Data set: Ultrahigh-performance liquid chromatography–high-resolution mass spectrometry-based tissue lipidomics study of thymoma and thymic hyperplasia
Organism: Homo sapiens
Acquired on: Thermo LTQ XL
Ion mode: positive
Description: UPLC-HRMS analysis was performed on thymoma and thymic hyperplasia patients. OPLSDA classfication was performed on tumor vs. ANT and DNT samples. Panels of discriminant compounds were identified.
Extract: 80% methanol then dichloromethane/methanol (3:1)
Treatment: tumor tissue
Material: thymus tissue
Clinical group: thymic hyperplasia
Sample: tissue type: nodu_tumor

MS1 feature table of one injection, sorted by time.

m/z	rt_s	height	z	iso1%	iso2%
384.338	1036	3.7e4	-	-	-
100.650	1038	1.0e5	-	-	-
909.787	1038	4.8e4	1	68	24
925.761	1038	3.4e4	1	58	-
100.762	1038	2.3e4	-	-	-
883.772	1039	3.4e4	1	67	18
899.747	1039	2.3e4	1	53	-
904.803	1039	1.8e4	1	59	-
906.867	1039	1.6e4	-	-	-
878.789	1039	1.5e4	1	55	-
853.805	1040	5.5e4	1	30	8
338.332	1040	1.5e4	-	-	-
198.072	1043	1.6e4	-	-	-
866.818	1046	1.9e4	-	-	-
892.832	1047	3.0e4	1	56	20
198.073	1047	1.7e4	-	-	-
384.336	1052	3.1e4	-	-	-
908.856	1054	1.6e4	-	-	-
958.879	1055	2.0e4	1	66	-
881.835	1056	2.7e4	1	31	-
429.396	1057	1.7e4	-	-	-
174.160	1059	1.3e5	-	-	-
121.120	1061	1.6e4	-	-	-
894.847	1061	1.4e4	1	58	-
920.863	1062	1.9e4	1	73	-
384.325	1062	1.4e4	1	26	-
132.102	1069	1.5e5	-	-	-
934.879	1069	3.5e4	1	64	22
960.894	1069	3.2e4	-	-	-
909.867	1069	2.0e4	-	-	-
384.363	1073	1.5e4	-	-	-
